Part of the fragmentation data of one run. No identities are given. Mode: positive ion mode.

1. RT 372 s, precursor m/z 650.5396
277.2173 11
339.2910 6
351.2439 5
369.3522 7
597.4704 6
615.4982 100
633.5093 32

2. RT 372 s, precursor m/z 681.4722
119.0865 21
327.2049 4
328.2026 2
369.3549 2
383.3319 10
601.6052 2
621.2946 2
663.4554 1
664.4530 4
681.4743 100

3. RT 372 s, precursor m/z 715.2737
135.1133 7
161.1335 8
184.0693 13
184.0776 8
264.2747 15
369.3519 100
370.3570 12
383.3229 28
383.3542 12
402.3496 13

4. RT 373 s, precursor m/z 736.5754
147.1158 1
184.0733 11
317.2148 1
333.2109 1
351.2130 1
367.3364 7
369.3532 14
370.3520 1
383.3313 21
384.3345 5
385.3481 2
469.8094 3
516.5111 4
534.5125 2
534.5504 1
551.4080 2
682.5286 1
683.5358 10
696.4851 1
701.5278 1
701.5542 4
707.0253 2
707.5369 2
719.5666 10
734.2304 2
736.5732 100

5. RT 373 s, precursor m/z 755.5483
184.0737 100
333.2077 4
367.3361 13
368.3401 18
369.3508 15
370.3575 14
385.3420 3
572.4839 3
696.4714 16
702.5463 3
720.5502 6
720.5821 3
737.5968 4
753.1780 4
755.5386 39

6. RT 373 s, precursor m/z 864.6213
184.0731 22
526.3130 6
782.5508 11
804.5490 7
806.5746 100
829.6570 5
846.6245 7
846.6528 17
864.6138 19

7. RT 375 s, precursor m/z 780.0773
184.0736 51
185.0769 6
597.4840 6
721.4781 8
758.5681 71
759.5723 100
760.5740 49

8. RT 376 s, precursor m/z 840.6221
184.0736 13
782.5681 100
808.5892 3
822.6315 4
840.6132 36

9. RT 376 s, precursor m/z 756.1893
184.0733 100
185.0773 5
227.1804 3
229.1976 5
317.2123 5
367.3361 30
368.3345 7
369.3512 37
370.3534 21
370.3724 7
371.3611 8
703.5634 12
721.5773 6
736.5934 6
739.4822 8
754.1596 8

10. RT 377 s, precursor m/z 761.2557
125.0000 3
184.0737 100
185.0767 37
186.0781 23

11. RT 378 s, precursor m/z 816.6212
184.0738 13
758.5693 100
816.6219 21

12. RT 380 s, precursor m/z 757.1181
147.1146 4
161.1344 4
179.0335 5
184.0741 100
185.0738 3
317.2058 4
334.2094 5
335.2191 17
353.2314 8
367.3406 7
369.3521 99
370.3558 31
371.3551 25
383.3250 4
478.3234 16
502.3451 7
534.5376 3
579.5321 9
685.5590 4
697.4556 6
703.5612 10
704.5723 8
721.5705 17
722.5893 4
738.5817 8

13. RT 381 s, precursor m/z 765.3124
579.5339 78
580.5383 100
748.5519 6

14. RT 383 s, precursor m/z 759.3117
125.0005 6
184.0742 100
185.0770 36
757.1317 11

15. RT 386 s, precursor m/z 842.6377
184.0738 11
784.5844 100
842.6320 33

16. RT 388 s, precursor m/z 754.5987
315.1954 4
333.2059 8
351.2177 7
367.3360 19
369.3518 100
370.3553 4
579.5309 4
683.5408 3
695.5133 4
701.5444 12
719.5566 21
737.5702 4
754.5909 73

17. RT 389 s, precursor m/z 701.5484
59.0619 1
147.1179 2
184.0738 6
203.1791 2
243.2083 2
259.2511 2
287.2777 1
297.1807 2
315.1960 2
333.2117 4
367.3462 3
369.3528 36
370.3528 7
371.3591 2
381.3142 1
383.3298 28
384.3438 2
385.3396 2
428.3171 1
510.4670 3
549.4313 1
641.5043 1
666.5065 3
666.5290 6
683.5386 3
683.5592 3
684.3892 1
701.5503 100

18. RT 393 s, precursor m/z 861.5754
163.1112 7
184.0731 18
207.1392 5
217.1585 8
219.1740 82
263.1991 5
307.1172 6
346.1768 7
362.1711 9
363.1778 5
524.2693 4
525.2792 8
552.3438 7
564.3418 18
580.3372 6
581.3580 5
632.3359 16
686.3839 8
687.3799 6
732.4029 4
742.4349 7
743.4517 23
770.4900 4
774.5844 9
782.5145 11
798.5010 11
799.5135 100
843.6309 4

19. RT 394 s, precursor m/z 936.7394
277.2155 3
467.3730 4
491.4134 2
505.3504 4
507.4019 4
521.3489 3
529.3943 4
545.3812 5
546.4904 3
589.4810 17
607.4891 2
627.4619 6
645.4818 3
661.5070 2
759.5648 4
759.5919 2
761.5787 5
777.5743 3
783.6115 7
785.6221 3
801.6171 8
865.6774 3
865.7057 4
883.6984 25
901.7100 7
918.6682 2
919.6683 2
936.7443 100

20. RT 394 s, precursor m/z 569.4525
369.3483 100
369.3645 42
370.3527 27
370.3758 18
569.4545 17

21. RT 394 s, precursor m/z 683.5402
173.1309 12
175.1470 4
243.2115 7
297.1854 13
315.1959 23
368.1817 6
369.3549 100
370.3533 32
383.3237 34
383.3401 12
624.4958 4
665.5194 19
666.4700 8
666.5082 4

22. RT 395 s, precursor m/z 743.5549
184.0732 100
185.0760 13
353.2265 4
369.3507 9
370.3548 4
503.3315 4
602.5189 6
726.5244 3
734.5663 62
735.5701 38
741.1718 4

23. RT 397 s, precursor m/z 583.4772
147.1192 5
161.1264 4
172.1338 6
215.1397 29
243.2138 3
245.2264 4
368.3647 4
369.3540 100
370.3545 20
382.3572 6
548.5219 3
583.4792 71

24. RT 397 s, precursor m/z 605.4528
95.0856 3
135.1170 7
147.1150 6
148.1265 3
159.0654 4
161.1328 4
162.1437 4
217.1961 4
237.1247 3
243.2174 4
369.3496 100
370.3552 100
384.3773 8
429.3763 7
527.4268 6
570.4548 12
570.4734 9
575.3087 22
575.3329 7
587.4883 9
588.4506 3
588.4740 7
588.4927 3
588.5294 3

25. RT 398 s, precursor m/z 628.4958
207.1019 3
355.0700 7
369.3531 100
371.3629 4
593.4458 7
593.4709 6
611.5043 3
628.4946 43

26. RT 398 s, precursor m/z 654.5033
147.1147 6
149.1306 5
161.1353 4
201.1623 3
215.1071 3
229.1976 3
243.2068 4
335.2595 6
341.3055 11
369.3520 100
371.3645 5
383.3706 5
575.4457 4
581.2319 11
601.5137 31
619.5229 53
637.3057 4
637.5054 5
637.5328 3
654.5035 63

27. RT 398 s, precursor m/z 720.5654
125.0005 1
147.1165 1
161.1322 2
175.1461 1
184.0726 7
185.0761 2
186.0759 1
189.1622 1
233.2271 1
243.2095 1
259.2444 1
317.2085 1
334.2079 1
351.2177 1
352.2228 1
367.3341 2
368.3426 1
369.3503 13
370.3572 13
383.3310 2
384.3365 3
579.5446 2
684.5670 1
685.5306 1
685.5570 1
702.5600 5
703.5591 2
720.5695 100

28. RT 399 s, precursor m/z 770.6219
147.1174 3
161.1330 3
184.0740 35
185.0762 10
186.0782 3
349.2030 6
367.2124 5
367.3362 4
369.3524 100
370.3567 4
717.5474 5
735.5554 10
753.5590 4

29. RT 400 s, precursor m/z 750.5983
147.1175 1
161.1320 1
184.0737 11
329.1737 1
347.1846 1
364.2131 1
365.1933 1
367.3374 1
369.3516 14
370.3537 1
382.2208 2
383.3304 3
601.5200 1
609.5236 2
697.5108 1
715.5370 2
732.5602 2
733.5377 3
748.1806 1
750.5931 100

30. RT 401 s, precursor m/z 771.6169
147.1167 5
161.1326 5
184.0736 26
185.0766 6
186.0784 3
349.1977 6
350.2040 5
367.2103 5
368.2160 4
368.3381 3
369.3515 80
370.3554 100
504.3413 3
599.5056 5
718.5425 7
723.4892 6
736.5599 17
754.5704 6
760.5840 42
761.5840 4
762.5948 3

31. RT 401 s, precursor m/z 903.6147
217.1572 8
219.1730 56
369.3576 10
468.2112 16
519.2005 17
524.2787 45
534.2908 11
535.2922 13
561.3095 12
575.2548 12
575.2772 10
592.2762 12
631.3228 26
686.3792 12
687.3712 8
687.3928 12
742.4300 7
743.4506 10
759.4466 8
760.5759 9
770.5120 9
812.5169 8
817.5552 31
843.5789 100
859.5941 28
868.6753 11
885.6378 10
886.6246 12

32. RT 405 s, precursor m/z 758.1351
184.0736 100
335.2223 4
369.3524 18
370.3529 25
371.3596 4

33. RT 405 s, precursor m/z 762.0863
125.0003 4
184.0735 100
185.0765 18

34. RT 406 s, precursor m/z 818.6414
184.0735 13
760.5862 100

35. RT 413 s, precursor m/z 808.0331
184.0736 43
185.0765 5
786.6003 84
787.6034 100
788.6069 33

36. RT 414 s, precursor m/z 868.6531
184.0734 11
810.5982 100
868.6502 22

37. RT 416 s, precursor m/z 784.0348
184.0728 100
185.0768 5
369.3508 21
370.3563 4
398.3870 4
749.5352 3
761.5920 7
763.5944 4
764.6128 3

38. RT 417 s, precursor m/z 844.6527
184.0730 11
786.5988 100
844.6502 19

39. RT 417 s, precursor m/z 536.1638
147.0664 7
149.0454 5
221.0868 3
223.0655 3
265.0210 2
281.0516 64
297.0846 2
299.0621 15
326.9645 10
341.0177 9
415.0374 24
503.1076 27
519.1393 23
536.1628 100

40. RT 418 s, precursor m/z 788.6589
125.0005 4
184.0741 100
185.0771 49
186.0786 22
786.0687 15

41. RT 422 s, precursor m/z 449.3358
59.0636 89
449.3413 100

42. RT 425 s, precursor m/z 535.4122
167.0659 5
252.2655 7
253.2712 10
264.2685 71
265.2722 84
270.2794 3
282.2777 14
283.2796 12
369.3593 3
505.5141 9
517.5154 16
535.4122 100

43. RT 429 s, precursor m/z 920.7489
264.2667 3
369.3520 6
467.3752 4
529.3884 5
534.5252 27
552.5334 5
573.4830 5
589.4800 4
593.4581 3
611.4646 15
629.4760 10
727.5928 4
743.5780 6
745.5914 4
753.5997 25
767.6182 25
785.6227 15
849.6927 21
860.5760 6
867.7007 92
885.7135 26
902.7368 5
902.8635 15
920.7490 100

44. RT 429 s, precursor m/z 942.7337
264.2683 8
516.5128 6
534.5245 100
552.5338 59
613.4838 5
627.4664 4
629.4780 4
889.6868 11
907.6992 21
925.7004 4
942.7352 38

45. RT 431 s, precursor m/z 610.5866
59.0634 17
147.1176 1
264.2695 1
355.0666 1
369.3518 12
534.5248 3
552.5357 1
575.4966 2
593.4568 1
608.6440 1
610.5878 100

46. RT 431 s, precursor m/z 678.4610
493.2480 4
549.3154 10
605.3777 16
661.4396 100
678.4709 8

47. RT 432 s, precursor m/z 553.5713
252.2692 6
253.2722 6
264.2693 59
265.2728 62
282.2793 9
283.2831 9
505.5163 7
517.5153 21
535.5264 100

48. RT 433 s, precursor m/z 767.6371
161.1304 8
184.0744 49
185.0770 7
186.0760 10
350.2030 5
363.1781 5
369.3531 22
369.3834 5
370.3549 30
370.3786 5
383.3594 15
384.3767 27
395.3710 4
478.3355 5
492.3447 5
492.3565 4
494.3626 4
510.3461 9
510.3759 4
534.5453 4
579.5414 4
692.5470 14
714.5752 11
749.5605 6
750.5427 4
750.5648 6
750.5833 7
762.6042 100

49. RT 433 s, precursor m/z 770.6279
184.0738 4
317.2119 5
335.2220 8
369.3523 100
603.4785 4
617.4893 3
685.5538 6
703.5615 10
753.5658 5
762.6014 5

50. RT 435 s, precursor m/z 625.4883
59.0624 11
216.1863 5
264.2861 11
369.3226 4
369.3554 46
370.3537 100
370.3762 4
397.3878 9
398.3900 9
608.4937 25

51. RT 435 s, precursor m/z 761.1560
124.9998 4
184.0742 100
185.0775 13
186.0822 3
370.3563 3
492.3452 6
579.5330 15
580.5377 8
628.2692 9
739.5420 3

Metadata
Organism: Rattus norvegicus
Study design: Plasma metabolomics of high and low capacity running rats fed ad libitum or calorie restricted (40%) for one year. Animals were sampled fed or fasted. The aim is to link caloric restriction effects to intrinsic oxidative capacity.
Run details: genotype: low capacity runner; method: reversed phase LC-QTOF; treatment: ad libitum feeding; feeding state: Fed; time: 52 weeks of diet; material: plasma
Title: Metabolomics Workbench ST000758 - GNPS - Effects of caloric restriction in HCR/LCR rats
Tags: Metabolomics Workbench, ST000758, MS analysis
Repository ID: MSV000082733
